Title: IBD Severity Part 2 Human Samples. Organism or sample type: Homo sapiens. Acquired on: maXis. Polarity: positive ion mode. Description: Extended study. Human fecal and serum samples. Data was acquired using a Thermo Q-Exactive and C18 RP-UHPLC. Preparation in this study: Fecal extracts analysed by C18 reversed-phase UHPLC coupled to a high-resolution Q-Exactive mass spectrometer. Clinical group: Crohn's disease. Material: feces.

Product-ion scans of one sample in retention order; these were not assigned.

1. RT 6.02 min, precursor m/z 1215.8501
431.253 | 2
819.510 | 2
821.525 | 29
822.529 | 19
823.539 | 100
824.043 | 3
824.544 | 46
825.543 | 14
826.539 | 4
827.540 | 6
828.539 | 2
829.557 | 10

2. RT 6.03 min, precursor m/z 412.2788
93.070 | 2
95.085 | 3
107.085 | 3
119.083 | 2
133.102 | 2
135.117 | 4
147.117 | 3
149.133 | 3
161.131 | 5
163.148 | 2
167.107 | 2
195.138 | 3
201.166 | 4
203.178 | 2
207.139 | 4
215.178 | 6
221.152 | 6
229.158 | 2
229.194 | 2
235.167 | 3
243.171 | 2
243.211 | 6
247.169 | 4
261.184 | 5
275.200 | 6
289.213 | 2
321.259 | 2
337.251 | 4
339.268 | 5
355.266 | 7
357.278 | 100
358.280 | 25
359.283 | 5
373.275 | 3
395.222 | 5

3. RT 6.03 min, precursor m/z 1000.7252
357.282 | 4
606.399 | 2
607.410 | 35
607.914 | 22
608.418 | 100
608.921 | 71
609.422 | 28
609.928 | 9
610.419 | 4
785.596 | 3
803.561 | 3
804.561 | 11
805.066 | 9
805.571 | 5
806.075 | 4
823.532 | 2

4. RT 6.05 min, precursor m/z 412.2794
81.069 | 3
95.085 | 3
107.085 | 5
109.099 | 3
121.100 | 3
133.101 | 3
135.116 | 6
147.116 | 5
149.133 | 7
159.118 | 4
161.134 | 6
163.146 | 3
167.105 | 4
181.122 | 7
195.138 | 3
199.149 | 3
201.163 | 4
209.151 | 3
211.146 | 3
215.180 | 6
221.152 | 6
243.211 | 5
247.169 | 11
249.185 | 3
261.187 | 3
275.199 | 5
276.200 | 3
337.253 | 6
339.277 | 5
355.266 | 10
356.267 | 4
357.279 | 100
358.282 | 31
359.283 | 5
395.227 | 9
397.312 | 7

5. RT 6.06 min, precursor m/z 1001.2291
358.285 | 4
606.402 | 7
606.915 | 5
607.412 | 51
607.920 | 35
608.417 | 100
608.921 | 43
609.422 | 37
609.919 | 6
610.425 | 7
637.265 | 4
783.565 | 5
804.562 | 6
805.562 | 4
822.510 | 5
823.538 | 5
944.990 | 4
957.500 | 4

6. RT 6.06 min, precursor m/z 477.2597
105.070 | 6
175.143 | 5
283.128 | 6
301.137 | 6
306.275 | 6
307.283 | 6
352.070 | 6
355.682 | 6
375.155 | 6
395.224 | 27
396.229 | 6
411.218 | 6
412.229 | 6
413.235 | 45
414.247 | 11
415.239 | 7
415.282 | 32
416.285 | 17
417.234 | 7
419.261 | 9
429.228 | 15
431.246 | 100
431.752 | 7
432.248 | 33
433.248 | 5
434.297 | 7
435.245 | 20
438.264 | 8
447.242 | 35
449.257 | 78
450.259 | 7
451.264 | 10
465.257 | 16
467.272 | 28
468.270 | 14
474.334 | 13

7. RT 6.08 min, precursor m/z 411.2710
109.103 | 19
119.085 | 14
135.116 | 11
145.101 | 12
149.132 | 21
160.122 | 10
161.132 | 11
187.033 | 10
201.165 | 18
215.183 | 17
229.194 | 32
247.170 | 23
249.185 | 24
261.183 | 17
263.199 | 10
287.209 | 11
301.222 | 11
303.228 | 11
337.253 | 19
338.255 | 18
339.268 | 11
355.261 | 37
356.264 | 16
357.280 | 100
358.280 | 34
373.270 | 11
395.293 | 56
396.297 | 13
397.314 | 40

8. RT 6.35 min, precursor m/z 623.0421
125.990 | 4
289.944 | 6
331.953 | 10
333.950 | 4
353.958 | 5
393.970 | 17
413.978 | 16
415.975 | 14
455.989 | 17
457.982 | 6
475.991 | 17
477.987 | 40
478.992 | 5
540.007 | 91
541.010 | 9
558.019 | 25
623.033 | 100

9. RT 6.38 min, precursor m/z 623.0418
289.943 | 11
329.953 | 5
331.951 | 11
333.947 | 4
349.965 | 4
351.961 | 6
352.944 | 5
353.959 | 6
393.970 | 20
395.963 | 6
413.974 | 16
415.971 | 13
455.986 | 19
457.988 | 7
475.994 | 21
477.990 | 44
478.998 | 6
540.006 | 100
541.007 | 10
558.018 | 35

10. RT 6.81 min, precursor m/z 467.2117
108.087 | 6
126.951 | 6
176.117 | 5
198.965 | 100
200.959 | 10
224.944 | 7
242.954 | 40
244.957 | 7
301.153 | 6
311.091 | 46
355.082 | 47
356.084 | 6
467.208 | 65

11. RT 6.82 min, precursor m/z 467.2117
95.085 | 6
193.123 | 4
198.966 | 100
200.961 | 7
224.947 | 10
242.955 | 34
243.957 | 5
268.127 | 5
311.092 | 50
312.095 | 10
355.080 | 77
356.075 | 6
421.266 | 4

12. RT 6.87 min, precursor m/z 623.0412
289.944 | 6
331.952 | 8
351.962 | 5
353.954 | 5
391.975 | 4
393.972 | 17
395.962 | 6
413.978 | 14
415.979 | 9
455.988 | 17
457.983 | 6
475.992 | 19
477.990 | 33
478.980 | 4
478.992 | 5
540.006 | 100
541.012 | 20
558.013 | 27

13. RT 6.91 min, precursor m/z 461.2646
123.119 | 3
165.089 | 4
257.109 | 2
397.246 | 8
398.248 | 5
415.251 | 44
416.256 | 17
417.259 | 5
419.247 | 2
433.263 | 58
434.266 | 23
435.266 | 6
451.273 | 100
452.277 | 23
453.272 | 6
459.221 | 3

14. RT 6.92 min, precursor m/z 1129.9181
341.284 | 8
342.287 | 2
359.295 | 100
360.298 | 25
361.300 | 4
717.582 | 2
735.593 | 7
736.596 | 3
753.603 | 11
754.607 | 6

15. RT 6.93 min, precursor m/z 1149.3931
359.294 | 5
399.288 | 100
400.291 | 24
401.293 | 3
587.437 | 27
587.938 | 18
588.439 | 6
736.552 | 5
737.060 | 5
737.557 | 2
763.574 | 11
764.070 | 10
764.578 | 5
772.576 | 83
773.078 | 82
773.581 | 46
774.081 | 19
774.580 | 6
775.076 | 3
775.586 | 48
776.588 | 21
777.594 | 4
960.724 | 5
961.229 | 9
961.731 | 5
962.232 | 4

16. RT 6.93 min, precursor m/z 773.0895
359.295 | 15
360.299 | 5
394.330 | 2
399.287 | 100
400.290 | 20
401.295 | 3
557.412 | 3
755.527 | 5

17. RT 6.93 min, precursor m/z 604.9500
83.085 | 8
95.087 | 3
109.101 | 4
123.117 | 3
135.116 | 3
149.133 | 8
151.148 | 4
163.148 | 6
169.122 | 2
177.163 | 5
181.122 | 3
195.137 | 5
203.179 | 3
209.153 | 2
223.169 | 2
235.171 | 3
245.222 | 3
249.188 | 5
263.201 | 6
277.213 | 4
323.274 | 4
341.283 | 10
342.290 | 3
357.280 | 19
358.281 | 3
359.294 | 100
360.298 | 29
361.304 | 4
397.238 | 6
415.253 | 14
416.258 | 3
433.262 | 16
434.263 | 5
451.270 | 6
557.409 | 2
557.916 | 4

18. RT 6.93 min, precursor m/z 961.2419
341.283 | 3
357.282 | 7
359.295 | 53
360.300 | 11
399.287 | 100
399.784 | 3
400.290 | 21
557.412 | 14
557.913 | 9
558.411 | 3
566.421 | 6
566.919 | 6
587.436 | 53
587.937 | 39
588.436 | 17
588.946 | 6
736.557 | 18
737.058 | 13
737.556 | 8
738.056 | 4
738.566 | 2
745.563 | 5
746.059 | 4
755.532 | 6
756.535 | 3
763.573 | 14
764.072 | 14
764.568 | 7
772.577 | 34
773.078 | 38
773.577 | 21
774.080 | 9
774.550 | 2
774.582 | 4
775.590 | 8
776.599 | 3

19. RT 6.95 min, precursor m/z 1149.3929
359.292 | 5
399.287 | 100
400.291 | 21
401.293 | 3
587.437 | 15
587.937 | 14
588.441 | 4
736.557 | 4
737.056 | 2
763.573 | 6
764.073 | 7
764.573 | 5
772.577 | 74
773.077 | 56
773.578 | 36
774.084 | 15
774.576 | 7
775.071 | 3
775.585 | 57
776.083 | 2
776.586 | 30
777.596 | 8
960.726 | 6
961.233 | 6
961.727 | 4

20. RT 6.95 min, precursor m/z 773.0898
357.278 | 3
359.295 | 18
360.299 | 3
399.287 | 100
400.291 | 23
401.294 | 2
557.409 | 2
755.530 | 5
756.541 | 2

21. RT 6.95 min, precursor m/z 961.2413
341.282 | 6
357.284 | 6
359.293 | 65
360.297 | 28
361.303 | 3
399.287 | 100
400.292 | 22
557.416 | 20
557.913 | 18
558.410 | 8
566.414 | 9
566.917 | 7
575.428 | 4
587.434 | 39
587.938 | 32
588.440 | 14
736.557 | 23
737.055 | 31
737.557 | 10
738.052 | 3
745.564 | 4
746.065 | 11
755.531 | 7
756.525 | 4
757.562 | 4
763.573 | 25
764.071 | 12
764.570 | 14
765.076 | 4
772.572 | 44
773.080 | 32
773.576 | 21
774.086 | 7
774.551 | 5
775.089 | 3
775.582 | 9

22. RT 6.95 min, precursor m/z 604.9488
81.070 | 3
83.085 | 4
95.085 | 6
121.102 | 3
123.117 | 5
135.117 | 5
137.132 | 3
149.132 | 7
151.147 | 4
163.148 | 8
177.163 | 8
181.119 | 6
189.166 | 3
195.136 | 5
203.176 | 3
209.153 | 7
223.168 | 6
231.211 | 3
246.230 | 3
249.183 | 8
263.198 | 4
277.221 | 6
303.228 | 4
323.271 | 6
341.278 | 6
342.289 | 3
357.279 | 18
358.278 | 8
359.294 | 100
360.297 | 25
397.245 | 8
415.256 | 19
416.267 | 5
433.263 | 26
434.271 | 5
451.264 | 5

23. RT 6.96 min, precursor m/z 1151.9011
357.279 | 3
359.295 | 18
360.293 | 4
399.287 | 100
400.290 | 23
401.294 | 3
557.412 | 4
557.915 | 3
736.556 | 4
737.053 | 6
737.556 | 5
755.534 | 2
763.573 | 2
764.075 | 3
764.570 | 3
772.574 | 7
773.079 | 9
773.577 | 6
774.079 | 3
775.583 | 7
776.586 | 6

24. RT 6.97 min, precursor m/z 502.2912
397.242 | 27
398.245 | 8
415.251 | 61
416.258 | 15
419.241 | 3
433.262 | 75
434.268 | 21
435.263 | 3
435.294 | 2
451.272 | 100
452.277 | 23
453.281 | 4
469.288 | 3
470.284 | 2

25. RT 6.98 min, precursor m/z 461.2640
107.084 | 13
109.101 | 14
145.099 | 6
149.136 | 12
381.263 | 4
397.243 | 63
398.247 | 30
399.247 | 4
415.251 | 76
416.253 | 34
417.237 | 6
433.261 | 90
434.267 | 23
435.263 | 8
435.295 | 5
451.274 | 100
452.277 | 36
453.278 | 10
459.328 | 4

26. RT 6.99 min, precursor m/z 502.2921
124.039 | 2
397.241 | 26
398.250 | 5
415.252 | 53
416.255 | 14
417.260 | 5
433.263 | 64
434.267 | 19
435.267 | 3
451.272 | 100
452.277 | 32
453.276 | 3
469.284 | 2

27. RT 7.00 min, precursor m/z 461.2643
133.101 | 5
163.110 | 5
165.092 | 5
239.145 | 4
397.241 | 58
398.243 | 10
415.251 | 83
416.258 | 23
423.262 | 4
433.260 | 92
434.266 | 38
437.272 | 6
451.275 | 100
452.279 | 24
453.281 | 8

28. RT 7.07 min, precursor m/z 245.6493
56.964 | 8
66.033 | 8
67.057 | 8
84.959 | 8
97.993 | 8
107.058 | 6
124.086 | 100
148.086 | 13
159.118 | 11
160.125 | 5
161.131 | 6
165.087 | 6
221.148 | 10

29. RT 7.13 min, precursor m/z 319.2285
69.069 | 37
93.070 | 37
97.966 | 34
98.973 | 45
110.974 | 100
133.020 | 35
149.133 | 47
251.127 | 39

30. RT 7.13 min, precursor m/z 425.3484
95.084 | 2
123.041 | 3
133.101 | 2
175.148 | 2
321.210 | 39
322.223 | 9
339.221 | 100
340.224 | 26
341.227 | 2
357.230 | 46
358.236 | 10
375.240 | 8

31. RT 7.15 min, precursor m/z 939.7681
345.238 | 10
357.232 | 4
375.242 | 2
639.487 | 100
640.490 | 40
641.493 | 9

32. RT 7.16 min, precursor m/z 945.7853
345.238 | 100
346.241 | 18
347.244 | 2
639.488 | 5
640.490 | 15
641.495 | 17
642.493 | 5
643.484 | 7
644.483 | 3
645.504 | 5

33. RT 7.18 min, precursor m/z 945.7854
323.253 | 2
345.238 | 100
346.239 | 17
639.493 | 7
640.492 | 20
641.494 | 26
642.491 | 9
643.482 | 10
644.480 | 3
645.506 | 6
646.522 | 5

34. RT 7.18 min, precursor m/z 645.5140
324.291 | 5
345.238 | 23
346.271 | 100
347.275 | 16

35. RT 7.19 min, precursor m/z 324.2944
62.060 | 22
67.054 | 56
68.059 | 4
69.070 | 19
79.054 | 32
80.058 | 3
81.070 | 100
82.072 | 6
83.049 | 3
83.085 | 13
91.054 | 28
93.070 | 33
94.073 | 4
95.085 | 83
96.088 | 8
97.064 | 3
97.101 | 4
98.061 | 11
105.069 | 20
107.086 | 16
109.101 | 32
110.103 | 4
111.079 | 4
119.085 | 19
121.100 | 14
123.117 | 11
133.101 | 14
135.116 | 8
137.131 | 4
140.107 | 3
147.114 | 5
149.130 | 3
161.134 | 6
175.148 | 3
306.278 | 29
307.274 | 4

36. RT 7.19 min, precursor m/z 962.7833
345.236 | 10
346.271 | 2
357.233 | 2
639.488 | 23
640.495 | 6
641.496 | 5
661.468 | 39
662.504 | 100
663.507 | 42
664.511 | 9
665.514 | 2
667.481 | 9
668.495 | 2

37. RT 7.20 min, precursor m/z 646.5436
345.236 | 60
346.271 | 100
347.274 | 21
348.276 | 2
361.226 | 5

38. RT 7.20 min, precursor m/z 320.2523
62.060 | 30
69.069 | 27
81.069 | 49
83.087 | 39
85.102 | 26
91.057 | 28
93.069 | 27
95.084 | 100
97.065 | 25
107.085 | 33
119.086 | 26
121.099 | 52
123.116 | 26
125.094 | 38
135.119 | 24
163.148 | 24
195.177 | 21
247.241 | 35
263.230 | 24
306.279 | 81
307.264 | 43

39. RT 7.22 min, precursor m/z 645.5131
267.134 | 5
319.227 | 4
321.234 | 4
323.144 | 4
323.261 | 3
324.291 | 4
343.221 | 4
345.194 | 2
345.238 | 75
346.240 | 23
346.272 | 100
347.275 | 12
359.236 | 4
360.239 | 3
361.227 | 5
375.234 | 3
379.230 | 3
625.505 | 2
643.484 | 3

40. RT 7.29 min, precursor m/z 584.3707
481.365 | 2
525.320 | 3
543.336 | 24
544.339 | 10
545.340 | 2
561.346 | 100
562.349 | 39
563.351 | 5
579.359 | 49
580.359 | 14
581.361 | 3
